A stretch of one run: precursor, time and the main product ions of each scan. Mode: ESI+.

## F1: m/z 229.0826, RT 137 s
MZ | Rel. Int.
181.0753 | 100
125.0431 | 50
158.0724 | 23
143.0472 | 12
153.0778 | 11
183.0703 | 8
168.0576 | 8
182.0784 | 5
70.0291 | 5
130.0384 | 4
154.0403 | 3
146.0351 | 3
156.0563 | 3
84.0113 | 3

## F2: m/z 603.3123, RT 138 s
MZ | Rel. Int.
244.1127 | 100
197.1081 | 20
603.3124 | 18
147.0509 | 15
245.1160 | 14
169.1110 | 14
407.1850 | 10
136.0493 | 9
70.0292 | 7
233.1113 | 7
171.0534 | 6
155.0571 | 6
227.0853 | 6
261.1087 | 5

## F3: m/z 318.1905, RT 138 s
MZ | Rel. Int.
159.0888 | 100
114.0616 | 19
70.0290 | 13
72.0452 | 12
129.0746 | 12
110.0414 | 12
84.0471 | 10
127.0590 | 10
120.0522 | 10
86.0634 | 8
130.0375 | 5
160.0920 | 5
84.0111 | 4
87.0229 | 4

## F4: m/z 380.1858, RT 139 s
MZ | Rel. Int.
272.1210 | 100
130.0226 | 56
315.1656 | 54
375.1723 | 39
147.0512 | 32
244.1489 | 29
70.0292 | 26
255.0932 | 20
129.0750 | 17
84.0108 | 17
167.0587 | 16
195.0560 | 14
213.0684 | 14
183.1272 | 14

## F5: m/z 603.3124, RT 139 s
MZ | Rel. Int.
244.1127 | 100
603.3122 | 18
197.1082 | 18
147.0511 | 17
245.1154 | 15
169.1106 | 13
136.0492 | 9
407.1853 | 9
233.1111 | 7
70.0292 | 7
227.0847 | 6
261.1082 | 6
155.0572 | 5
504.2411 | 5

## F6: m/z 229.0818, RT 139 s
MZ | Rel. Int.
183.0700 | 100
181.0752 | 70
125.0429 | 34
153.0776 | 9
184.0729 | 7
115.0248 | 6
229.0793 | 5
142.0392 | 4
182.0752 | 3
168.0458 | 3
158.0723 | 3
70.0291 | 3
143.0467 | 3
84.0107 | 2

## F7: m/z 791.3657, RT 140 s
MZ | Rel. Int.
791.3629 | 100
632.3073 | 54
129.0750 | 52
676.2968 | 49
614.2953 | 35
299.1577 | 28
400.2097 | 27
483.2509 | 26
171.0534 | 25
527.2436 | 24
501.2621 | 24
382.2003 | 23
747.3714 | 23
545.2547 | 23

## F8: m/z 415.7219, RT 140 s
MZ | Rel. Int.
400.2227 | 100
233.1110 | 58
143.0922 | 50
175.0967 | 36
383.1955 | 28
401.2250 | 22
226.1010 | 21
136.0491 | 19
70.0293 | 18
261.1081 | 13
286.1375 | 13
234.1143 | 10
330.6651 | 10
115.0575 | 9

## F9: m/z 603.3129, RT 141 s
MZ | Rel. Int.
244.1127 | 100
603.3118 | 20
197.1080 | 19
147.0513 | 17
245.1156 | 15
169.1106 | 13
136.0491 | 10
407.1854 | 9
233.1112 | 7
70.0291 | 6
261.1083 | 6
504.2409 | 5
227.0849 | 5
360.1822 | 5

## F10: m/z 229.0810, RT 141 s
MZ | Rel. Int.
183.0700 | 100
181.0753 | 34
125.0429 | 17
184.0738 | 8
115.0247 | 7
229.0789 | 5
142.0392 | 5
153.0779 | 4
168.0460 | 4
182.0644 | 2
146.0344 | 2
70.0290 | 2
144.0552 | 2
118.0365 | 1

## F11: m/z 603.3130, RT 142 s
MZ | Rel. Int.
244.1128 | 100
197.1081 | 19
603.3129 | 18
147.0513 | 18
245.1158 | 15
169.1106 | 15
136.0492 | 9
407.1856 | 9
233.1111 | 7
227.0853 | 6
261.1084 | 6
70.0292 | 6
504.2417 | 5
360.1828 | 4

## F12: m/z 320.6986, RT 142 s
MZ | Rel. Int.
155.0570 | 100
175.0966 | 79
127.0590 | 70
169.1106 | 44
185.1433 | 41
86.0631 | 39
72.0452 | 32
70.0293 | 22
158.0685 | 18
257.1450 | 16
197.1083 | 14
226.1371 | 14
215.0951 | 13
274.1735 | 12

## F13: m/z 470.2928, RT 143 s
MZ | Rel. Int.
183.1275 | 100
211.1250 | 60
147.0510 | 58
357.2036 | 38
260.1453 | 27
70.0292 | 21
130.0226 | 20
86.0631 | 20
470.2922 | 17
184.1307 | 15
129.0749 | 13
181.0754 | 12
171.0540 | 12
212.1275 | 10

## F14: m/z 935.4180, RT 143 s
MZ | Rel. Int.
486.2151 | 100
733.3173 | 51
935.4158 | 40
284.1108 | 29
287.1216 | 27
269.1098 | 26
203.0827 | 26
487.2184 | 21
734.3210 | 20
649.2825 | 18
450.1936 | 14
715.3073 | 14
274.1249 | 10
213.0678 | 9

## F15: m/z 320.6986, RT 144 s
MZ | Rel. Int.
155.0571 | 100
175.0966 | 80
127.0590 | 75
169.1108 | 46
86.0631 | 43
185.1432 | 39
72.0452 | 35
70.0292 | 25
158.0683 | 19
257.1454 | 17
226.1371 | 15
197.1081 | 14
215.0951 | 14
274.1732 | 13

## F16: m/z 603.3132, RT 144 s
MZ | Rel. Int.
244.1128 | 100
197.1081 | 19
603.3127 | 18
147.0511 | 17
245.1158 | 14
169.1107 | 14
136.0492 | 10
407.1855 | 9
233.1113 | 7
227.0851 | 6
261.1081 | 6
504.2420 | 5
70.0292 | 5
360.1822 | 5

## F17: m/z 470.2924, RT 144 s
MZ | Rel. Int.
183.1276 | 100
147.0513 | 60
211.1252 | 56
357.2038 | 37
260.1452 | 23
130.0228 | 21
70.0291 | 20
86.0632 | 20
470.2925 | 15
184.1305 | 13
129.0750 | 13
171.0538 | 10
127.0593 | 10
155.0570 | 10

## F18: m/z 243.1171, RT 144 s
MZ | Rel. Int.
84.0107 | 100
86.0633 | 99
227.0670 | 22
132.0754 | 17
120.0523 | 14
110.0408 | 9
70.0288 | 9
197.1066 | 8
84.0476 | 8
129.0748 | 7
122.9979 | 5
184.0604 | 5
130.0369 | 4
228.0810 | 4

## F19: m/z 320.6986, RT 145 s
MZ | Rel. Int.
155.0571 | 100
175.0966 | 75
127.0589 | 73
169.1107 | 47
86.0630 | 43
185.1434 | 38
72.0452 | 35
70.0291 | 29
158.0683 | 19
257.1450 | 16
116.0415 | 14
226.1368 | 13
197.1079 | 13
110.0413 | 12

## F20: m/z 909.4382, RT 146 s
MZ | Rel. Int.
909.4357 | 100
553.2599 | 94
286.1262 | 57
610.2824 | 35
624.3000 | 24
554.2623 | 24
189.0662 | 20
155.0576 | 19
268.1147 | 17
456.2038 | 16
171.0534 | 13
244.1124 | 13
454.2233 | 11
907.4445 | 10

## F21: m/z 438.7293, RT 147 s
MZ | Rel. Int.
244.1489 | 100
84.0471 | 54
129.0748 | 50
147.0873 | 26
120.0521 | 25
217.1146 | 25
70.0291 | 20
226.1373 | 19
245.1519 | 16
241.1011 | 14
155.0567 | 13
245.1120 | 13
261.0748 | 12
240.1172 | 12

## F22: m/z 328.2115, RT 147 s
MZ | Rel. Int.
229.1369 | 100
70.0291 | 40
169.1105 | 12
230.1395 | 9
72.0453 | 8
129.0747 | 7
183.1269 | 6
84.0473 | 5
110.0415 | 5
86.0631 | 5
120.0525 | 4
197.1082 | 4
136.0491 | 3
215.1195 | 3

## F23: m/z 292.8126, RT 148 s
MZ | Rel. Int.
129.0748 | 100
120.0521 | 87
84.0472 | 65
240.1172 | 43
244.1486 | 40
70.0291 | 37
147.0872 | 35
130.0589 | 27
258.1293 | 15
181.1114 | 11
217.1145 | 11
104.0226 | 10
226.1373 | 9
213.1048 | 8

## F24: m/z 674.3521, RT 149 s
MZ | Rel. Int.
244.1127 | 100
504.2415 | 18
233.1112 | 14
245.1157 | 14
147.0512 | 12
261.1080 | 8
505.2444 | 6
268.1507 | 5
407.1848 | 5
227.0850 | 4
70.0291 | 3
171.0901 | 3
143.0921 | 2
234.1144 | 2

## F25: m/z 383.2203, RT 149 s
MZ | Rel. Int.
155.0570 | 100
127.0590 | 98
70.0291 | 12
116.0416 | 9
156.0597 | 8
128.0618 | 7
240.1531 | 6
86.0630 | 5
183.1275 | 4
268.1509 | 4
110.0415 | 2
120.0521 | 2
129.0736 | 2
215.1198 | 1

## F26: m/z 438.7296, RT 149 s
MZ | Rel. Int.
244.1490 | 100
129.0749 | 87
84.0471 | 62
155.0572 | 54
70.0292 | 40
127.0589 | 36
120.0519 | 31
147.0876 | 27
217.1149 | 26
226.1372 | 25
86.0629 | 20
110.0417 | 20
183.1278 | 16
115.0570 | 16

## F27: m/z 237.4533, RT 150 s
MZ | Rel. Int.
110.0415 | 100
120.0524 | 89
129.0744 | 38
84.0470 | 34
70.0296 | 29
103.0232 | 26
176.0950 | 19
209.0733 | 16
178.1109 | 11
86.0632 | 11
83.0259 | 10
195.1295 | 10
121.0552 | 10
221.0730 | 10

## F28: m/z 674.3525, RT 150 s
MZ | Rel. Int.
244.1128 | 100
504.2414 | 16
233.1113 | 14
245.1157 | 14
147.0512 | 13
261.1081 | 8
505.2446 | 5
407.1855 | 5
268.1507 | 5
227.0849 | 4
70.0292 | 4
171.0901 | 3
143.0922 | 3
234.1145 | 2

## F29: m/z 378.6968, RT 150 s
MZ | Rel. Int.
263.1239 | 100
110.0415 | 87
129.0750 | 79
155.0572 | 53
251.1344 | 42
166.0379 | 42
127.0591 | 40
84.0472 | 31
70.0293 | 30
234.1066 | 27
223.1369 | 20
209.0730 | 20
120.0522 | 20
226.1009 | 19

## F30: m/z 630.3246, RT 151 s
MZ | Rel. Int.
244.1128 | 100
217.1000 | 44
411.2532 | 36
312.1798 | 29
197.1083 | 28
627.3701 | 23
630.3240 | 23
318.1543 | 22
147.0513 | 19
211.1251 | 19
183.1277 | 17
245.1152 | 16
169.1107 | 15
294.1685 | 12

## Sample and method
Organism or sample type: Bacillus sp.
Instrument: impact HD
Study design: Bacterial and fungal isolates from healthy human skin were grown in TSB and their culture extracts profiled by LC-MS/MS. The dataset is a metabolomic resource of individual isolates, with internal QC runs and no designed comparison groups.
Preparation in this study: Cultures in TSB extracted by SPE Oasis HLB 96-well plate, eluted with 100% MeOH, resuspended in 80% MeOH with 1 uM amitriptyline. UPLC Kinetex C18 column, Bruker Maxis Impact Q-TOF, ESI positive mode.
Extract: SPE HLB, 100% MeOH elution
Medium: TSB
Material: culture extract of skin isolate
Setting: human skin isolate
Project: Human Skin Microbiome Isolates
